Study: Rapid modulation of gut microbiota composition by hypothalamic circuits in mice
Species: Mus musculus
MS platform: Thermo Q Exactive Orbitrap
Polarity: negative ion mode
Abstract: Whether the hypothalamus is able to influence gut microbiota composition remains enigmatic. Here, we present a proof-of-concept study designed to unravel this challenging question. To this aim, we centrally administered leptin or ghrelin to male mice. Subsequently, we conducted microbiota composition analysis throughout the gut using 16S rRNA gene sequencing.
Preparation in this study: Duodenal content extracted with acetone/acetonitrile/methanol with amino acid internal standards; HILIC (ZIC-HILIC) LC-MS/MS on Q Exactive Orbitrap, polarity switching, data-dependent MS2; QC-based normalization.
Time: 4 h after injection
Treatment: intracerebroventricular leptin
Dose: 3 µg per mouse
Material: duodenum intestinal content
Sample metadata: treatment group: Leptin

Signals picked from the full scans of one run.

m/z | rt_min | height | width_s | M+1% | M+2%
91.0281 | 25.67 | 3.5e5 | 26 | - | -
188.8955 | 25.67 | 1.3e5 | 158 | - | -
172.8311 | 25.67 | 1.0e5 | 80 | - | -
91.0214 | 25.67 | 6.0e4 | 58 | - | -
68.9958 | 25.73 | 4.3e5 | 38 | - | -
242.8996 | 25.73 | 4.3e4 | 35 | - | -
346.0566 | 25.73 | 4.1e4 | 32 | - | -
214.9541 | 25.78 | 6.6e4 | 116 | - | -
201.1252 | 25.78 | 6.1e4 | 77 | - | -
62.9853 | 25.78 | 5.5e4 | 32 | - | -
299.9309 | 25.78 | 3.9e4 | 29 | - | -
185.0576 | 25.78 | 3.8e4 | 16 | - | -
162.0785 | 25.78 | 3.5e4 | 32 | - | -
170.8343 | 25.83 | 2.1e5 | 119 | - | -
240.9024 | 25.83 | 1.1e5 | 180 | - | -
187.8703 | 25.83 | 1.0e5 | 96 | - | -
157.8844 | 25.83 | 9.0e4 | 122 | - | -
197.8529 | 25.83 | 8.8e4 | 112 | - | -
173.0576 | 25.83 | 4.7e4 | 35 | - | -
185.8459 | 25.83 | 4.5e4 | 29 | - | -
295.2278 | 25.83 | 4.3e4 | 35 | - | -
82.9466 | 25.83 | 4.0e4 | 54 | - | -
182.9221 | 25.89 | 3.5e4 | 29 | - | -
212.8649 | 25.89 | 3.3e4 | 22 | - | -
161.8768 | 25.94 | 6.5e5 | 263 | - | -
68.9958 | 25.94 | 4.9e5 | 32 | - | -
212.8853 | 25.94 | 4.0e5 | 199 | - | -
168.8880 | 25.94 | 2.6e5 | 244 | - | -
199.8875 | 25.94 | 6.9e4 | 231 | - | -
327.0946 | 25.94 | 4.2e4 | 87 | - | -
142.9974 | 25.94 | 4.1e4 | 51 | - | -
266.9248 | 25.94 | 3.6e4 | 32 | - | -
122.8956 | 25.99 | 2.8e5 | 238 | - | -
224.9091 | 25.99 | 1.4e5 | 273 | - | -
225.9269 | 25.99 | 9.7e4 | 122 | - | -
453.3043 | 25.99 | 6.0e4 | 135 | - | -
184.8953 | 25.99 | 2.9e4 | 26 | - | -
194.1041 | 26.05 | 9.1e4 | 61 | - | -
148.9811 | 26.05 | 3.4e4 | 29 | - | -
299.9191 | 26.05 | 3.3e4 | 19 | - | -
